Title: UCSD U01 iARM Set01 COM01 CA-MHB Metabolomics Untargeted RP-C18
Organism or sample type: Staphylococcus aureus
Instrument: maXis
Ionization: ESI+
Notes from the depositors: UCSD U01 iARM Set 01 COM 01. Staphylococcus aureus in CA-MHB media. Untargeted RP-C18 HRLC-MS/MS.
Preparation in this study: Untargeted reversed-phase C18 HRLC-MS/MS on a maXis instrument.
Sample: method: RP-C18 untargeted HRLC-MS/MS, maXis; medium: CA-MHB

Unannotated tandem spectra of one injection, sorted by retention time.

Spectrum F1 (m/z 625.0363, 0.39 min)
mz: 331.9551 393.9710 413.9783 415.9739 455.9884 475.9927 477.9895 540.0065 541.0079 558.0172 622.0292 623.0321
Int.: 1 2 1 2 2 2 4 10 1 4 100 19

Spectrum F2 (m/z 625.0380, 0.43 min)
mz: 393.9721 413.9774 415.9729 455.9884 475.9942 477.9895 540.0063 541.0094 558.0156 622.0293 623.0322
Int.: 2 1 1 2 2 4 10 1 4 100 18

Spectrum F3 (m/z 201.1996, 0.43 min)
mz: 84.0870 85.0709 102.0960 103.1001 123.1221 132.9725 176.9850
Int.: 13 23 100 6 9 4 6

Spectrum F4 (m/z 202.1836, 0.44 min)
mz: 67.0602 81.0749 84.0859 85.0702 102.0960 103.1001 123.1207 128.1115 132.9720 146.1202 202.1840
Int.: 3 5 15 15 100 7 8 2 3 2 36

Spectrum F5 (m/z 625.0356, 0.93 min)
mz: 393.9709 413.9777 415.9734 455.9889 475.9941 477.9895 540.0058 541.0107 558.0165 622.0291 623.0322
Int.: 2 1 1 2 2 4 10 1 4 100 19

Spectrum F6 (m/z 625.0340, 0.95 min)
mz: 393.9713 413.9765 415.9732 455.9877 475.9938 477.9899 540.0062 541.0093 558.0165 622.0292 623.0320
Int.: 2 1 2 2 2 4 11 1 4 100 19

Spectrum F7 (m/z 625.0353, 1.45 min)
mz: 331.9558 393.9721 413.9768 415.9736 455.9867 475.9942 477.9900 540.0063 541.0093 558.0165 622.0292 623.0323
Int.: 1 2 2 2 2 2 4 11 1 4 100 19

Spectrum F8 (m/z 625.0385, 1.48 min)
mz: 393.9720 413.9786 415.9731 455.9885 475.9952 477.9899 540.0063 541.0100 558.0167 622.0296 623.0324
Int.: 2 1 1 2 2 4 10 2 4 100 19

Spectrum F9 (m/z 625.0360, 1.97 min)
mz: 331.9552 393.9719 413.9772 415.9739 455.9877 475.9941 477.9895 540.0065 541.0088 558.0159 622.0291 623.0317
Int.: 1 2 1 1 2 2 4 11 2 4 100 19

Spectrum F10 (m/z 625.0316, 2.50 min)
mz: 331.9560 393.9711 413.9780 415.9745 455.9880 475.9944 477.9894 540.0063 541.0093 558.0164 622.0295 623.0325
Int.: 1 2 2 2 2 2 5 11 2 4 100 19

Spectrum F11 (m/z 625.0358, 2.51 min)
mz: 393.9713 413.9772 415.9738 455.9880 475.9940 477.9893 540.0060 541.0082 558.0169 622.0291 623.0322
Int.: 2 1 2 2 2 3 10 1 3 100 20

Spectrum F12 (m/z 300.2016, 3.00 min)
mz: 81.0752 84.0870 85.0725 99.0503 101.0271 102.0963 115.0427 123.1214 124.1255 126.0590 128.1111 140.1468 143.0985 145.0539 156.1077 159.0692 160.0757 162.0810 169.1009 184.1350 202.1103 203.1129 216.1258 217.1317 227.1427 242.1414 245.1528 246.1534 250.1589
Int.: 14 16 10 29 6 14 28 25 5 5 5 9 75 63 9 71 5 10 12 6 100 12 85 12 13 8 44 5 7

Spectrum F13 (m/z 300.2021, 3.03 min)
mz: 81.0754 84.0865 85.0704 95.0905 99.0490 102.0959 115.0430 123.1215 126.0589 140.1470 143.0986 144.0691 145.0534 156.1054 159.0692 162.0785 169.1013 170.0859 202.1114 203.1120 216.1264 217.1299 227.1440 242.1477 245.1517 246.1527 271.1681
Int.: 26 22 26 5 24 24 18 31 11 8 87 9 80 10 44 13 7 6 100 6 63 10 25 6 53 9 5

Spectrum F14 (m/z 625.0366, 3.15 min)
mz: 393.9710 413.9782 415.9742 455.9879 475.9953 477.9907 540.0065 541.0084 558.0173 622.0292 623.0322
Int.: 2 2 1 2 2 4 10 1 4 100 19

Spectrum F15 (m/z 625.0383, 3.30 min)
mz: 393.9708 413.9778 415.9732 455.9885 475.9937 477.9892 540.0059 541.0098 558.0172 622.0289 623.0315
Int.: 2 1 1 2 2 4 11 2 4 100 19

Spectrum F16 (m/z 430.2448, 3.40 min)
mz: 81.0749 84.0848 99.0488 102.0964 115.0439 123.1211 124.1246 159.0694 160.0728 176.0941 216.1263 217.1292 218.1306 242.1411 298.2021 430.2448
Int.: 3 2 5 7 11 17 2 28 1 4 100 12 1 5 2 11

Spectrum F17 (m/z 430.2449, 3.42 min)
mz: 81.0753 84.0865 99.0492 102.0961 115.0440 123.1210 124.1250 128.1108 159.0692 160.0744 176.0979 216.1262 217.1304 218.1324 242.1412 243.1467 430.2446
Int.: 3 3 6 8 16 18 2 1 28 4 6 100 13 1 5 2 11

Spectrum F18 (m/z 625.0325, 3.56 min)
mz: 331.9547 393.9722 413.9781 415.9727 455.9879 475.9944 477.9898 540.0065 541.0073 558.0165 622.0292 623.0319
Int.: 1 2 1 1 2 2 4 10 1 4 100 19

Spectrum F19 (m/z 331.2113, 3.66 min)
mz: 145.0541 149.0675 216.1212 329.1975 331.2119
Int.: 2 2 2 11 100

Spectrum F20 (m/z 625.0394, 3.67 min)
mz: 331.9554 393.9714 413.9772 415.9732 455.9882 475.9936 477.9899 540.0062 541.0089 558.0170 622.0287 623.0313
Int.: 1 2 1 1 2 2 4 11 1 4 100 19

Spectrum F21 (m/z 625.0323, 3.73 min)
mz: 393.9716 413.9792 415.9740 455.9883 475.9930 477.9902 540.0064 541.0093 558.0170 622.0292 623.0323
Int.: 2 1 2 2 2 4 10 1 4 100 19

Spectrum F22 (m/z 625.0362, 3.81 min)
mz: 393.9707 413.9784 415.9735 455.9880 475.9936 477.9903 540.0067 541.0075 558.0169 622.0292 623.0319
Int.: 2 1 1 2 2 4 10 1 4 100 19

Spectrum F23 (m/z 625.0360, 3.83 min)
mz: 331.9559 393.9726 413.9782 415.9747 455.9882 475.9945 477.9902 540.0065 541.0093 558.0168 622.0292 623.0319
Int.: 1 2 1 2 2 2 4 10 1 4 100 19

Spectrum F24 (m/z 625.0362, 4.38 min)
mz: 331.9539 393.9718 413.9776 415.9729 455.9879 475.9948 477.9894 540.0070 541.0089 558.0171 622.0295 623.0322
Int.: 1 2 1 1 2 2 4 11 2 4 100 18

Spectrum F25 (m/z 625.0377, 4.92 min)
mz: 393.9724 413.9771 415.9737 455.9883 475.9948 477.9901 540.0063 541.0085 558.0170 621.4180 622.0294 622.4214 623.0327
Int.: 2 1 1 2 2 4 11 1 3 1 100 1 19

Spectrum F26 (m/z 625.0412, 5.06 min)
mz: 393.9713 413.9779 415.9744 455.9894 475.9942 477.9897 540.0067 541.0085 558.0164 622.0293 623.0323
Int.: 2 1 1 2 2 4 10 1 4 100 19

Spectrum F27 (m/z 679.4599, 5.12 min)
mz: 679.2918 679.4600
Int.: 1 100

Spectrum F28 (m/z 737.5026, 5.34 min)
mz: 737.2869 737.5044
Int.: 1 100

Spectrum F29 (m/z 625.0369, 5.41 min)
mz: 331.9546 393.9719 413.9786 415.9739 455.9884 475.9944 477.9894 540.0070 541.0100 558.0173 622.0298 623.0328
Int.: 1 2 1 2 2 2 4 11 2 4 100 18

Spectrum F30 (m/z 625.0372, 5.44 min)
mz: 393.9721 413.9794 415.9735 455.9890 475.9936 477.9903 540.0070 541.0097 558.0175 622.0298 623.0329
Int.: 2 1 1 2 2 4 10 2 4 100 18

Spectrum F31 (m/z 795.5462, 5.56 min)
mz: 795.5439
Int.: 100

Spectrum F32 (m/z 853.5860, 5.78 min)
mz: 853.4655 853.5866
Int.: 4 100

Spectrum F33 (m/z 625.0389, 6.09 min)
mz: 393.9729 413.9780 415.9739 455.9888 475.9951 477.9912 540.0077 541.0100 558.0168 622.0302 623.0331
Int.: 2 1 1 2 2 3 10 1 4 100 19

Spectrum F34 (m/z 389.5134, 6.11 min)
mz: 149.0502 167.0585 207.0356 223.0667 224.0686 225.0463 226.0475 227.0429 228.0452 267.0011 281.0522 283.0301 285.0149 299.0637 300.0650 301.0589 302.0686
Int.: 4 7 11 66 12 100 22 10 3 3 4 8 9 33 11 4 4

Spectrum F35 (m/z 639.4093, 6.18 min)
mz: 419.1872 639.4081
Int.: 4 100

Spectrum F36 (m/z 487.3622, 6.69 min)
mz: 485.1169 487.3628
Int.: 31 100

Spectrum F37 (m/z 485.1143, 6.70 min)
mz: 89.0658 225.0573 485.1125
Int.: 26 39 100

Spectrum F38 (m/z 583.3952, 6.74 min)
mz: 102.0992 368.3560 369.3584 558.0208 583.3958
Int.: 3 8 4 7 100

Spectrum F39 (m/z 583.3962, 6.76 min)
mz: 117.0933 311.2950 368.3558 369.3553 558.0135 583.3967
Int.: 3 8 24 6 11 100

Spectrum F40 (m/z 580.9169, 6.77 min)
mz: 368.3528 369.3541
Int.: 100 29
